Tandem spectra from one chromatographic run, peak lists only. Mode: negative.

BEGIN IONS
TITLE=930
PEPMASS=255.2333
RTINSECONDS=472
255.2341 100
END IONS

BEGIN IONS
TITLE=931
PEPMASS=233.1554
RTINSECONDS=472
135.5425 4
233.1553 100
END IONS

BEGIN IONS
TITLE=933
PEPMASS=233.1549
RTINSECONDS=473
233.1549 100
END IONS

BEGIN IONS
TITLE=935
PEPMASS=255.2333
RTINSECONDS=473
255.2336 100
END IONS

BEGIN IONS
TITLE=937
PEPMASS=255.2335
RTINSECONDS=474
255.2336 100
END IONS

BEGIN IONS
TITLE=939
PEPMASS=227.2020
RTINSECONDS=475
188.9406 30
206.9536 20
227.2040 100
END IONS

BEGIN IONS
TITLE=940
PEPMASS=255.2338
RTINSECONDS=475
255.2338 100
END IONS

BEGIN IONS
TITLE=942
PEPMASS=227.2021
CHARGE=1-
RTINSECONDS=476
227.2026 100
END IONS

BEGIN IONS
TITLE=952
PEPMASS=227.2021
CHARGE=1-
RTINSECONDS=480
227.2021 100
END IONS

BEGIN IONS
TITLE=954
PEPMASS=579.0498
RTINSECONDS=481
114.9252 35
126.9036 50
433.1415 25
469.1145 36
470.1228 18
471.1221 22
505.1000 21
507.0985 64
541.0766 43
543.0712 100
544.0704 27
545.0736 36
577.0514 22
579.0515 85
END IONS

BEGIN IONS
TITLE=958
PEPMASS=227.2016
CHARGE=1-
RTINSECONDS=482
227.2029 100
END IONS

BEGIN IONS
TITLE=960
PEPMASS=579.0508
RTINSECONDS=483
114.9260 33
116.9221 26
126.9058 44
381.7935 30
469.1222 69
470.1298 24
471.1196 44
505.1017 71
506.1021 41
507.0956 91
509.0932 28
541.0796 40
542.0835 32
543.0753 92
545.0692 25
577.0579 55
579.0542 100
END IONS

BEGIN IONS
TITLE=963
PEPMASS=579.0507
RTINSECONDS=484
126.9057 42
469.1208 40
470.1167 22
505.0991 70
507.0944 55
541.0807 20
543.0745 100
544.0746 22
545.0736 27
579.0476 18
END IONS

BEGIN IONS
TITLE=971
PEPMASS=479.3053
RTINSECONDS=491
345.2343 97
345.2471 100
END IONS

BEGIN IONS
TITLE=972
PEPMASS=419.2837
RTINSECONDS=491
203.1118 21
297.2373 19
342.2448 13
345.2481 100
346.2511 43
END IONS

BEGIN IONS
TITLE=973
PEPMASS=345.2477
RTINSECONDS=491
203.1150 100
END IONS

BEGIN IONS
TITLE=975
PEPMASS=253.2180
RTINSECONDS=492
253.2175 100
END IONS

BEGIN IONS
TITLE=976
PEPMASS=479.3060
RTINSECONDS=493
113.0604 55
345.2503 100
END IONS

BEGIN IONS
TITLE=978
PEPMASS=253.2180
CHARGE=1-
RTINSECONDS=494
121.4969 5
253.2182 100
END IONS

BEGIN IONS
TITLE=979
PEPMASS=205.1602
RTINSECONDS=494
205.1602 100
END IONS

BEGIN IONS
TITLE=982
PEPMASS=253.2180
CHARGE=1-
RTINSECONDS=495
253.2171 100
END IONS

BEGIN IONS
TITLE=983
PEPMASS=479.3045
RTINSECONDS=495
126.9049 33
345.2483 100
346.2524 36
405.1908 30
END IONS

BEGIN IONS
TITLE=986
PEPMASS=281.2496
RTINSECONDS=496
281.2486 100
END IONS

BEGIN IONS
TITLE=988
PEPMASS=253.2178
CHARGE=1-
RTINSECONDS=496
165.4531 5
253.2182 100
END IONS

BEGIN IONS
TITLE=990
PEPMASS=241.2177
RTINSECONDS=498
241.2182 100
END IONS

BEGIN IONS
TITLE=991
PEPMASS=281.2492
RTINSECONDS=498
281.1328 38
281.2493 100
END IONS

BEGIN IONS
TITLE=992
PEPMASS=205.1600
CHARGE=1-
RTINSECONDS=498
189.1270 2
205.1607 100
END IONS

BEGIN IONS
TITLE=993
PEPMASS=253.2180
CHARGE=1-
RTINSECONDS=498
253.2175 100
END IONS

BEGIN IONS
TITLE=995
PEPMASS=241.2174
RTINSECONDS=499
222.0689 16
241.2186 100
END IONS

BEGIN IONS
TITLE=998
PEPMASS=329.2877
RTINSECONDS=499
311.2837 8
313.2555 10
329.2890 100
END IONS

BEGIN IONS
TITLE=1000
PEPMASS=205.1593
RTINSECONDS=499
190.1319 3
205.1599 100
END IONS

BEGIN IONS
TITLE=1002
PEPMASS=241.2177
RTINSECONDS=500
241.2182 100
END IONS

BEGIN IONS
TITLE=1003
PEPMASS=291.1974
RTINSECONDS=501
168.6968 32
291.1969 100
END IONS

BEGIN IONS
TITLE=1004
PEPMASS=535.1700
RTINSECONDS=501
126.9049 100
474.3843 3
475.3843 4
END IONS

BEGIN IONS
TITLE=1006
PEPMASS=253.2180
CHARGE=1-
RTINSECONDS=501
253.2185 100
END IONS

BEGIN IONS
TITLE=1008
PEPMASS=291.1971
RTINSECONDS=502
291.1959 100
END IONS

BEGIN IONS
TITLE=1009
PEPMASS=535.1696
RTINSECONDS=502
126.9054 100
473.3841 3
END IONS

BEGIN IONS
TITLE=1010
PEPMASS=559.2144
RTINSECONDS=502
126.9050 100
END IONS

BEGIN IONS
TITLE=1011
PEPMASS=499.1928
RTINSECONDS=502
126.9057 100
END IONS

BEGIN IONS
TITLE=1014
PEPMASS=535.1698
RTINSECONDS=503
126.9052 100
473.3871 5
END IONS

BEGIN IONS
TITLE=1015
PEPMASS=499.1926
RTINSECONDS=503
126.9052 100
END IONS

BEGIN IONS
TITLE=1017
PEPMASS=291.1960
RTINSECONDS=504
291.1998 100
END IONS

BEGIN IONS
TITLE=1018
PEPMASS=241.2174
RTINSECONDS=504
222.0680 15
241.2185 100
END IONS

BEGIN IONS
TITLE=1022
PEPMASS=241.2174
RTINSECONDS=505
241.2179 100
END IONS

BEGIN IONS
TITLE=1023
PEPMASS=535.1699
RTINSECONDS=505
126.9049 100
473.3876 6
474.3875 6
END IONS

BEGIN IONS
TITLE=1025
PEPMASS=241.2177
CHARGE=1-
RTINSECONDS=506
241.2173 100
END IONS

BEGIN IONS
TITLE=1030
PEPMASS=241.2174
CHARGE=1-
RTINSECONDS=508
241.2187 100
END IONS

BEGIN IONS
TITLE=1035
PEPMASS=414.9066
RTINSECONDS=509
126.9054 66
414.9096 100
END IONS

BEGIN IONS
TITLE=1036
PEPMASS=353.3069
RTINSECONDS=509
335.2927 7
353.3057 100
END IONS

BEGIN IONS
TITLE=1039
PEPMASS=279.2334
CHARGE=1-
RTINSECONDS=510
279.2330 100
END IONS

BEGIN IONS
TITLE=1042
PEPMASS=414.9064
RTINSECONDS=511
126.9050 100
253.2164 11
368.2919 14
414.9052 61
END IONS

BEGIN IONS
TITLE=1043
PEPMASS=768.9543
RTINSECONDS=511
126.9051 79
160.8450 8
531.1144 9
639.0446 8
641.0453 14
642.0428 12
730.9864 8
732.9789 13
766.9583 38
768.9563 100
END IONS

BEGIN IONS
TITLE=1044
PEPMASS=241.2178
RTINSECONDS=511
154.9443 15
241.2172 100
END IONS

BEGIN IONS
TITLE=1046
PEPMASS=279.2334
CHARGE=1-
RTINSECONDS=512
271.8183 5
279.2338 100
END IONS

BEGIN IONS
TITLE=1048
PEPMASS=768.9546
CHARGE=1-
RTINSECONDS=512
126.9052 87
605.0648 9
607.0803 10
641.0430 41
643.0494 18
732.9777 12
766.9556 35
768.9526 100
END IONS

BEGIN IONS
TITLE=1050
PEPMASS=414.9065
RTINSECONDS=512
126.9053 100
309.1326 21
414.9046 68
END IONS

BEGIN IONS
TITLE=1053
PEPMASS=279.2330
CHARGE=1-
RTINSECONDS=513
279.2335 100
END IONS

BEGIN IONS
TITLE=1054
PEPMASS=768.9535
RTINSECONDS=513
126.9048 100
293.1743 7
604.0721 8
766.9555 18
768.9531 64
END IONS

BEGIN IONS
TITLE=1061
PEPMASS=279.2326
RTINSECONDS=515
279.2343 100
END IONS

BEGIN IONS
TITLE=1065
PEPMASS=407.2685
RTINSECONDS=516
152.9695 17
336.3268 12
389.2568 100
390.2562 29
391.2589 10
407.2647 29
END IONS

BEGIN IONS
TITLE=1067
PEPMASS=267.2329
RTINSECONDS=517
267.2348 100
END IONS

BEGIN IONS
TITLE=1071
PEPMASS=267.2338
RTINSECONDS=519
267.2318 100
END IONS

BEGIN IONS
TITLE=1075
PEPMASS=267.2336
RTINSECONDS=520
267.2350 100
END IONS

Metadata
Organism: Asparagopsis taxiformis
Mass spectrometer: Bruker timsTOF
Sample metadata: material: gametophyte thalli; sampling year: 2022; time: Summer; temp: 29; sample source: sample
Project: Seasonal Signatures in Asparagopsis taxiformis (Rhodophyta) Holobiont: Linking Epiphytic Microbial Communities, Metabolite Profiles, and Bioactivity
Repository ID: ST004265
